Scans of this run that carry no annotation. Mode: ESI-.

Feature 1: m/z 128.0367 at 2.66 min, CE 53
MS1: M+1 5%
1. 67.6755|0.06
2. 68.3314|0.06
3. 74.1680|0.06
4. 74.9812|0.06
5. 91.9906|0.09
6. 128.0370|1.00

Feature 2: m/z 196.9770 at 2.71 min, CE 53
1. 59.0138|0.75
2. 71.0138|0.40
3. 80.9656|0.87
4. 83.9435|0.37
5. 91.9911|0.68
6. 96.9613|0.86
7. 196.9772|1.00

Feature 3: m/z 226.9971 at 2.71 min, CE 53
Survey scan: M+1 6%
1. 71.0141|1.00
2. 112.9897|0.59
3. 174.1431|0.62
4. 180.0938|0.67

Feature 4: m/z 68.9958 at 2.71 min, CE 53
1. 52.3633|1.00
2. 57.0006|0.79
3. 62.9879|0.80
4. 63.7965|0.81

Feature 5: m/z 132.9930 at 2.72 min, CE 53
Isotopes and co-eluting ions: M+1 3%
1. 61.9485|0.06
2. 64.9702|0.05
3. 68.9378|0.06
4. 68.9958|1.00
5. 87.8792|0.06
6. 91.9889|0.21
7. 112.9871|0.08

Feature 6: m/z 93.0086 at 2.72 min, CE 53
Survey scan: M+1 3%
1. 59.0548|0.20
2. 64.0066|0.27
3. 65.0147|0.77
4. 65.9987|0.50
5. 93.0105|1.00

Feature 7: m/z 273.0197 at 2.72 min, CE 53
1. 68.9958|1.00
2. 89.0250|0.20
3. 91.9889|0.17
4. 96.9607|0.13
5. 112.9870|0.31
6. 133.0307|0.53
7. 134.0384|0.73
8. 137.0257|0.14
9. 178.0287|0.36
10. 193.0518|0.36

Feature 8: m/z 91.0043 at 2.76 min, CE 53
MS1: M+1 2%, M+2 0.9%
1. 51.0005|0.86
2. 61.1117|1.00

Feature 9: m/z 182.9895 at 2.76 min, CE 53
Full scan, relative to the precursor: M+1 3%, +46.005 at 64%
1. 68.9959|1.00
2. 112.9870|0.24

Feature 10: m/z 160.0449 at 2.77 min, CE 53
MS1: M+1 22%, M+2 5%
1. 52.5142|0.76
2. 56.9653|0.82
3. 76.4034|0.91
4. 83.3986|1.00
5. 90.3861|0.92
6. 91.3515|0.90
7. 109.1765|0.86
8. 117.7200|0.87

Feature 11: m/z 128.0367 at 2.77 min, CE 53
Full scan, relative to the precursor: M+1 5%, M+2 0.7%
1. 58.7628|0.23
2. 66.7818|0.19
3. 84.9437|1.00
4. 96.4416|0.21
5. 105.4568|0.23

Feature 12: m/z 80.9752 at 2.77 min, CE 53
1. 55.3458|0.79
2. 62.0916|1.00

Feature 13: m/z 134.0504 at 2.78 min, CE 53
1. 51.5442|0.24
2. 58.0115|0.26
3. 64.3666|0.23
4. 74.5183|0.22
5. 90.4165|0.26
6. 101.6385|0.26
7. 102.6791|0.23
8. 103.6391|0.22
9. 114.4876|0.25
10. 134.0501|1.00

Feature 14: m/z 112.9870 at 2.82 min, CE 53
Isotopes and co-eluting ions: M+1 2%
1. 68.9958|1.00
2. 112.9870|0.03

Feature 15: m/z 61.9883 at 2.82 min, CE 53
1. 61.9883|1.00

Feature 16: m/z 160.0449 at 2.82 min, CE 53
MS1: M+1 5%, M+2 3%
1. 54.1186|0.41
2. 76.8942|0.46
3. 78.3457|0.52
4. 91.9914|1.00
5. 93.7109|0.45
6. 99.0612|0.51

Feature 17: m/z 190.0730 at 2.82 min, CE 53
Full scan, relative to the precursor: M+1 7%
1. 79.0707|0.39
2. 79.9578|0.41
3. 91.9883|1.00
4. 91.9944|0.57
5. 93.9506|0.33
6. 146.0476|0.44
7. 156.0887|0.40

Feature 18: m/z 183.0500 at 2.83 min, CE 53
1. 68.9958|1.00
2. 112.9871|0.26

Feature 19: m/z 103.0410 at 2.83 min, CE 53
1. 59.0139|1.00
2. 69.9512|0.34
3. 87.0990|0.38
4. 91.9897|0.64
5. 103.0409|0.58

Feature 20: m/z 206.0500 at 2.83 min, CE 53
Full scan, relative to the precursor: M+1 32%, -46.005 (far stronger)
1. 54.5436|0.33
2. 91.9934|0.48
3. 160.0449|1.00

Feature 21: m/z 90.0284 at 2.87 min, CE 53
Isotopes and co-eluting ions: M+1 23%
1. 50.2507|0.29
2. 60.3118|0.31
3. 78.8452|0.29
4. 83.9194|0.29
5. 90.0288|1.00

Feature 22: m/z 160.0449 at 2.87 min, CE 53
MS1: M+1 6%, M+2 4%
1. 53.0875|0.52
2. 53.6503|0.57
3. 55.6381|0.73
4. 73.6892|0.65
5. 73.9949|0.75
6. 76.1594|0.68
7. 76.8903|0.65
8. 86.6886|0.67
9. 91.9913|1.00
10. 124.6831|0.67

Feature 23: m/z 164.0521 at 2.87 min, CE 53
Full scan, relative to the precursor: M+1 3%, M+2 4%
1. 61.9047|0.36
2. 91.9888|0.83
3. 91.9939|0.59
4. 128.0369|1.00
5. 162.0990|0.47

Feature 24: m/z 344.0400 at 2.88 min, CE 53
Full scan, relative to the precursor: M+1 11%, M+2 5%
1. 68.9958|1.00
2. 91.9903|0.36
3. 112.9869|0.22
4. 160.0453|0.18
5. 222.8459|0.10
6. 278.7384|0.09

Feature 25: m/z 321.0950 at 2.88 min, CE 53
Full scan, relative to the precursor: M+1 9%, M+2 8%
1. 52.6828|0.25
2. 52.8997|0.24
3. 54.5611|0.24
4. 58.4988|0.24
5. 91.9889|1.00
6. 169.6254|0.29
7. 195.0552|0.34

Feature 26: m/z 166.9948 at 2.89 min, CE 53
1. 58.5367|0.25
2. 68.9960|1.00
3. 76.9852|0.28
4. 85.8405|0.25
5. 104.1193|0.25

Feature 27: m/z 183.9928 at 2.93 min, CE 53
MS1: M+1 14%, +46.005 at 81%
1. 68.9959|1.00
2. 69.9993|0.58
3. 91.9920|0.06
4. 93.8869|0.04
5. 112.9871|0.13
6. 113.9903|0.31
7. 166.1319|0.04

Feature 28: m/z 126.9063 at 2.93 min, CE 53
1. 82.9466|0.09
2. 101.1064|0.01
3. 126.9065|1.00

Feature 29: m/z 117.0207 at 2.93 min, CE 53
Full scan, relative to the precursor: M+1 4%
1. 50.5365|0.14
2. 53.6357|0.15
3. 57.7189|0.14
4. 59.0138|1.00
5. 62.4341|0.25
6. 91.9891|0.22
7. 91.9940|0.17
8. 94.5689|0.18

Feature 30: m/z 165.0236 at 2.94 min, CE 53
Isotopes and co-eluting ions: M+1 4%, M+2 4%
1. 52.9703|0.08
2. 79.9578|0.23
3. 80.9657|1.00
4. 91.9911|0.11
5. 108.1226|0.09

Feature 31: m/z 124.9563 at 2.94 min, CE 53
1. 57.2145|0.10
2. 57.5036|0.08
3. 59.5153|0.08
4. 79.9578|0.16
5. 96.9610|1.00
6. 101.9291|0.10
7. 110.2001|0.11
8. 115.6187|0.10

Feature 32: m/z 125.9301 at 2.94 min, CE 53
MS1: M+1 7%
1. 51.3083|0.36
2. 59.2383|0.44
3. 59.3886|0.41
4. 66.3539|0.50
5. 70.2317|0.40
6. 87.7865|0.45
7. 91.9897|1.00
8. 113.8342|0.49
9. 125.9303|0.66

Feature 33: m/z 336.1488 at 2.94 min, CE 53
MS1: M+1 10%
1. 55.9186|0.10
2. 63.0671|0.09
3. 79.9576|1.00
4. 91.9885|0.26
5. 124.0092|0.34
6. 134.1500|0.12
7. 182.9588|0.13
8. 224.7683|0.11

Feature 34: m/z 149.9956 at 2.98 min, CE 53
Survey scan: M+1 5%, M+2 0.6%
1. 71.0368|0.27
2. 97.0863|0.27
3. 106.0057|0.54
4. 149.9955|1.00

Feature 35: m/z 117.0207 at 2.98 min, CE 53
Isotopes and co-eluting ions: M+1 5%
1. 73.0298|1.00
2. 91.9909|0.08
3. 99.0102|0.11
4. 117.0207|0.23

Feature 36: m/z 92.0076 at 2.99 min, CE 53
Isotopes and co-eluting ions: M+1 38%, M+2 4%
1. 51.2381|0.87
2. 52.4922|0.81
3. 55.0830|0.84
4. 56.5335|0.99
5. 56.8695|0.85
6. 60.5021|0.77
7. 79.1502|1.00
8. 80.7278|0.88

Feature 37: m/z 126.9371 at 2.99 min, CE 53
1. 82.9467|1.00

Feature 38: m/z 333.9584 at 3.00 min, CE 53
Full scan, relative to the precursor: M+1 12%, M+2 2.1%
1. 126.9065|1.00

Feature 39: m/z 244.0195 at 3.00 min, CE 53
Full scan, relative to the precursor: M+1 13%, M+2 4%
1. 79.9429|0.14
2. 91.9897|0.18
3. 112.0271|0.12
4. 118.0316|0.38
5. 132.0468|0.18
6. 147.0343|0.28
7. 160.0418|0.22
8. 162.0574|1.00
9. 206.0471|0.32
10. 234.8534|0.14

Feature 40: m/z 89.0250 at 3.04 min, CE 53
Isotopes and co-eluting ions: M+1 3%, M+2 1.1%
1. 71.0139|0.04
2. 87.0095|0.02
3. 89.0251|1.00

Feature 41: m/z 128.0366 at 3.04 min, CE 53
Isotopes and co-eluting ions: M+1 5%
1. 55.9081|0.09
2. 91.9917|0.15
3. 109.1290|0.11
4. 128.0369|1.00

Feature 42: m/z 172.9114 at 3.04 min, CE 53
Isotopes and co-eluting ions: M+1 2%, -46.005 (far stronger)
1. 53.8024|0.05
2. 59.7399|0.05
3. 68.7197|0.04
4. 69.7899|0.04
5. 70.3114|0.05
6. 75.1556|0.05
7. 77.1297|0.06
8. 91.9903|0.07
9. 96.1132|0.05
10. 126.9064|1.00

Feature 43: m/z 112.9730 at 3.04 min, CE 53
1. 68.9959|1.00
2. 81.9537|0.14
3. 81.9620|0.02
4. 97.9490|0.03
5. 112.9731|0.14

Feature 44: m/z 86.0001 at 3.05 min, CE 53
1. 57.9937|0.09
2. 70.1483|0.09
3. 78.9023|0.09
4. 81.5181|0.09
5. 86.0003|1.00

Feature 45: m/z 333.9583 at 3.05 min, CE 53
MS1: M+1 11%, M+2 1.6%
1. 91.9882|0.03
2. 91.9931|0.05
3. 111.0289|0.03
4. 126.9064|1.00
5. 243.1918|0.02

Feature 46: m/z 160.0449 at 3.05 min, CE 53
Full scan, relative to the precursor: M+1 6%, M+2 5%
1. 65.0071|0.67
2. 91.9885|0.73
3. 154.9530|1.00

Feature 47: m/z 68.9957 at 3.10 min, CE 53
1. 69.0096|1.00

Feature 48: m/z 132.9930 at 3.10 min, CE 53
1. 68.9959|1.00
2. 91.9906|0.38
3. 91.9956|0.07
4. 112.9875|0.22
5. 114.0554|0.07

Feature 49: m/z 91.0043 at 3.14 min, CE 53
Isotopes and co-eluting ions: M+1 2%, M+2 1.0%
1. 60.3610|1.00

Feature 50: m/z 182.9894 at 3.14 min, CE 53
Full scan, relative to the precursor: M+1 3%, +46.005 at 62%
1. 68.9959|1.00
2. 112.9871|0.24

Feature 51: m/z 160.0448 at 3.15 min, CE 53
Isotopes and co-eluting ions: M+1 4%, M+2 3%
1. 51.1973|0.29
2. 56.8193|0.32
3. 57.3103|0.35
4. 68.7064|0.26
5. 74.3959|0.34
6. 87.0992|0.33
7. 91.9923|1.00

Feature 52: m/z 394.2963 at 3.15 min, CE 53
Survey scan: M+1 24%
1. 79.9580|0.81
2. 299.1788|0.96
3. 329.0008|1.00
4. 335.0931|0.96
5. 367.3041|0.95
6. 379.8642|0.97

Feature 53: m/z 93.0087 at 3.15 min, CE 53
1. 64.0068|0.22
2. 65.0146|0.56
3. 65.9988|0.19
4. 93.0105|1.00

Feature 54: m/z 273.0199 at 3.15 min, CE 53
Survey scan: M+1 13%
1. 68.9959|1.00
2. 78.0052|0.16
3. 89.0250|0.28
4. 91.9871|0.15
5. 91.9923|0.47
6. 102.1184|0.14

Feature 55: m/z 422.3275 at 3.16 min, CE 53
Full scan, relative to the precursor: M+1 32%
1. 64.9633|0.24
2. 91.0175|0.23
3. 91.9895|1.00
4. 179.0955|0.26

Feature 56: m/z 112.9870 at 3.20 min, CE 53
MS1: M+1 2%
1. 68.9959|1.00
2. 112.9873|0.04

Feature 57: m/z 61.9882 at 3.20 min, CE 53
1. 61.9884|1.00

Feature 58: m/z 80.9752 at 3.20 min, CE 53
1. 50.0655|0.92
2. 55.1457|0.95
3. 62.6142|1.00

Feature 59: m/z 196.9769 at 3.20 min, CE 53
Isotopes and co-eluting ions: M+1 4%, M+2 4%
1. 59.0138|1.00
2. 60.0170|0.51
3. 65.0065|0.37
4. 74.0573|0.31
5. 79.9576|0.39
6. 80.9658|0.65
7. 91.9933|0.61
8. 96.9612|0.97
9. 169.8608|0.47
10. 179.9697|0.56

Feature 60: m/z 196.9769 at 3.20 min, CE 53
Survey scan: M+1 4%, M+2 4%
1. 59.0138|1.00
2. 81.9535|0.26
3. 82.9615|0.45
4. 91.9909|0.44
5. 98.9570|0.60
6. 99.0099|0.39
7. 127.8625|0.30
8. 177.7952|0.31
9. 179.9203|0.34
10. 187.1708|0.33

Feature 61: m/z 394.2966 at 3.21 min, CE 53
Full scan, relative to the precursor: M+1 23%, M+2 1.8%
1. 51.1958|0.80
2. 54.1085|0.69
3. 66.8720|0.87
4. 79.1750|0.76
5. 91.9912|1.00
6. 99.3706|0.95
7. 136.0236|0.88

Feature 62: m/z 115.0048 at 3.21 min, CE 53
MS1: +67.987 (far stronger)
1. 61.3112|0.99
2. 78.0654|0.85
3. 91.9934|1.00
4. 102.2432|0.97

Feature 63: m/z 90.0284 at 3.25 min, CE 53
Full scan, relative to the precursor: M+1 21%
1. 53.2942|0.24
2. 53.7229|0.31
3. 61.2432|0.30
4. 70.9872|0.31
5. 90.0288|1.00

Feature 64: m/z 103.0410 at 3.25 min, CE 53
1. 59.0138|1.00
2. 61.9885|0.05
3. 103.0413|0.05

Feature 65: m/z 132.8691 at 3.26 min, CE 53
1. 68.9958|1.00
2. 82.9327|0.08
3. 91.9901|0.26
4. 112.9869|0.10
5. 132.8694|0.40

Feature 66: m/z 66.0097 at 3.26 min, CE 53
1. 50.0994|0.01
2. 51.2927|0.01
3. 66.0099|1.00

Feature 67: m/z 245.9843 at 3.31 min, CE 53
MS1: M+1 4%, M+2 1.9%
1. 61.9883|1.00
2. 91.9907|0.04

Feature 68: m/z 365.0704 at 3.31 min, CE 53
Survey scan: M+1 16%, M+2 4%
1. 79.9577|0.63
2. 106.0439|0.11
3. 121.0310|0.45
4. 147.0471|0.07
5. 149.0622|0.17
6. 160.0542|0.12
7. 241.1240|1.00
8. 267.1036|0.28
9. 285.1140|0.18
10. 365.0709|0.38

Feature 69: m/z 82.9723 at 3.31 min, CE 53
1. 51.0141|0.98
2. 57.8209|1.00

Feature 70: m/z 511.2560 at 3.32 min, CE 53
1. 79.9577|1.00
2. 80.9571|0.02
3. 80.9656|0.11
4. 91.9925|0.03
5. 106.9822|0.09
6. 124.0087|0.05
7. 511.2541|0.64

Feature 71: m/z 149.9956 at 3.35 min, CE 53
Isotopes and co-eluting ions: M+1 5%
1. 65.0961|0.28
2. 97.9983|0.25
3. 101.9182|0.24
4. 106.0061|0.65
5. 149.9963|1.00

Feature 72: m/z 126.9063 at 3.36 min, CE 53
1. 59.0137|0.02
2. 82.9465|0.42
3. 91.9934|0.03
4. 126.9063|1.00

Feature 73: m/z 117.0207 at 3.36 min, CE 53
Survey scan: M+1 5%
1. 72.9934|1.00
2. 73.0299|0.19
3. 75.0091|0.95
4. 91.9891|0.26

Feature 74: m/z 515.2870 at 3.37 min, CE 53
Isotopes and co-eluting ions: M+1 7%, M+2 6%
1. 79.9578|0.96
2. 80.9657|0.12
3. 81.9537|0.40
4. 82.9616|0.05
5. 96.9609|0.06
6. 106.9824|0.08
7. 108.9778|0.03
8. 124.0088|0.04
9. 407.2802|0.07
10. 515.2819|1.00

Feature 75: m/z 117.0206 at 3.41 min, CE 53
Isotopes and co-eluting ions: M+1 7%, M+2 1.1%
1. 51.9559|0.02
2. 65.0275|0.03
3. 73.0297|1.00
4. 90.0101|0.04
5. 91.9919|0.04
6. 99.0100|0.08
7. 99.9273|0.04
8. 117.0209|0.28

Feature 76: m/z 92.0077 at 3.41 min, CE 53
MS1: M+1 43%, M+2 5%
1. 57.5324|1.00
2. 63.2212|0.79

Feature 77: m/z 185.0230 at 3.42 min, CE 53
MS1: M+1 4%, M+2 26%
1. 68.9959|1.00
2. 91.9929|0.29
3. 100.1258|0.21
4. 170.9092|0.23

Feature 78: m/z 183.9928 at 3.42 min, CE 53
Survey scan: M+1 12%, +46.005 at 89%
1. 51.9958|0.05
2. 62.0066|0.05
3. 68.9958|1.00
4. 69.9992|0.52
5. 91.9928|0.07
6. 97.9809|0.05
7. 112.9872|0.14
8. 113.9904|0.23

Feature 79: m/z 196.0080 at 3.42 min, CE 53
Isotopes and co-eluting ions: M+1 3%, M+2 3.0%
1. 79.9577|0.39
2. 91.9880|0.10
3. 91.9929|0.08
4. 116.0521|1.00
5. 160.9230|0.09
6. 173.9059|0.07
7. 196.0082|0.21

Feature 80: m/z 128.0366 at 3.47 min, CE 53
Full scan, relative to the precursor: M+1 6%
1. 65.9680|0.10
2. 70.1015|0.11
3. 88.9821|0.10
4. 128.0371|1.00

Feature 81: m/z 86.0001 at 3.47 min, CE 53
1. 54.0933|0.04
2. 57.8122|0.05
3. 65.3469|0.04
4. 74.4917|0.06
5. 77.6491|0.05
6. 86.0002|1.00

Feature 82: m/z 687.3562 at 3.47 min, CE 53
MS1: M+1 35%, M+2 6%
1. 79.9578|1.00
2. 80.9657|0.18
3. 91.9917|0.03
4. 106.9821|0.11
5. 124.0086|0.05
6. 280.7067|0.02
7. 498.2897|0.77
8. 526.5361|0.02

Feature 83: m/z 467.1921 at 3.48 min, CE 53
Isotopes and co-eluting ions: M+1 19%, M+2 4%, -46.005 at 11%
1. 59.0137|0.75
2. 91.9893|0.48
3. 107.0510|0.45
4. 122.0386|1.00
5. 135.0467|0.71
6. 247.1702|0.50
7. 399.2277|0.46
8. 467.1910|1.00

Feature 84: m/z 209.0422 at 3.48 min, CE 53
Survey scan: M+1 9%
1. 51.0700|0.04
2. 61.9884|1.00
3. 62.0649|0.04
4. 91.9934|0.07
5. 146.0473|0.06

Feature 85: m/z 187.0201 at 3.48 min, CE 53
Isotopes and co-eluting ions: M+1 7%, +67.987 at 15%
1. 66.2079|0.57
2. 75.0651|0.61
3. 91.9920|1.00
4. 121.6374|0.61
5. 123.1847|0.67
6. 135.5160|0.61

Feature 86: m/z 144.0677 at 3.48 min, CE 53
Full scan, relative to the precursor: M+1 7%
1. 52.3231|0.86
2. 54.5570|0.91
3. 55.6309|0.78
4. 61.1622|1.00
5. 89.0602|0.88
6. 119.5066|0.91

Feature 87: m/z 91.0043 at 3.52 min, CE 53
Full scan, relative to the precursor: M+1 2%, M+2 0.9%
1. 50.4075|0.74
2. 55.7404|0.76
3. 65.4684|0.83
4. 71.0489|0.82
5. 75.6298|1.00

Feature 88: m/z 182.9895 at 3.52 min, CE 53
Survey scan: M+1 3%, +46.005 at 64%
1. 68.9959|1.00
2. 112.9871|0.24

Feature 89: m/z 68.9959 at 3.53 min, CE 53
1. 50.2063|0.71
2. 58.0879|0.77
3. 58.9627|1.00

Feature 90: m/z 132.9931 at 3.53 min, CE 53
1. 68.9958|1.00
2. 79.9770|0.09
3. 91.9900|0.07
4. 104.9260|0.07
5. 112.9872|0.09

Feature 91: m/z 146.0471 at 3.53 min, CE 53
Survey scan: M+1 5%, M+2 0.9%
1. 65.6384|0.42
2. 65.6638|0.38
3. 68.4133|0.43
4. 74.0250|1.00
5. 88.6287|0.61
6. 90.8683|0.48
7. 91.8761|0.48
8. 127.2015|0.55

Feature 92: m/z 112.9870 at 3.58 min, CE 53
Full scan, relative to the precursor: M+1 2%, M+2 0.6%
1. 68.9958|1.00
2. 112.9871|0.04

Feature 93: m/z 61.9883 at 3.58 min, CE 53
1. 61.9883|1.00

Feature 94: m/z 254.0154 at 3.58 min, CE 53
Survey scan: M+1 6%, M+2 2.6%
1. 61.9883|1.00
2. 71.0105|0.03
3. 91.9900|0.04
4. 186.9690|0.03
5. 251.0747|0.03

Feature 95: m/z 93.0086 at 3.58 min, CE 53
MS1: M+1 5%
1. 64.0068|0.21
2. 65.0146|0.50
3. 65.9987|0.18
4. 93.0104|1.00

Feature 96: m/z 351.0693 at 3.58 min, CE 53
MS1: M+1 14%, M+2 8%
1. 60.6472|0.40
2. 84.5036|0.46
3. 87.5592|0.46
4. 107.5275|0.45
5. 190.4580|0.47
6. 329.9719|0.56
7. 351.0706|1.00

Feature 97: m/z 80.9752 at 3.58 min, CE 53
1. 53.4959|0.80
2. 67.4093|1.00

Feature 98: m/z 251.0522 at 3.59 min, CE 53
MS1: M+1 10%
1. 59.0137|0.17
2. 61.9883|1.00
3. 91.9899|0.61
4. 102.0574|0.20
5. 128.0371|0.24
6. 167.0659|0.12
7. 188.0577|0.18

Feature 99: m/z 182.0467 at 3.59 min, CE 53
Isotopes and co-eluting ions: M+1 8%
1. 53.0419|0.20
2. 68.9962|0.21
3. 108.0472|1.00
4. 138.0579|0.57

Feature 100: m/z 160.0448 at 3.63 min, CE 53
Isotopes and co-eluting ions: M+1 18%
1. 56.5025|0.58
2. 70.0395|0.71
3. 91.9908|0.77
4. 112.4955|0.65
5. 128.7104|0.81
6. 149.7391|0.76
7. 158.2171|1.00

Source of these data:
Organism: Mus musculus
Acquired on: Thermo Q Exactive Orbitrap
Study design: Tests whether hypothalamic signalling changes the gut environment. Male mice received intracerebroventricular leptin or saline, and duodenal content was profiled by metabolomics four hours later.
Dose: 3 µg per mouse
Treatment: intracerebroventricular leptin
Time: 4 h after injection
Material: duodenum intestinal content
This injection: treatment group: Leptin
Data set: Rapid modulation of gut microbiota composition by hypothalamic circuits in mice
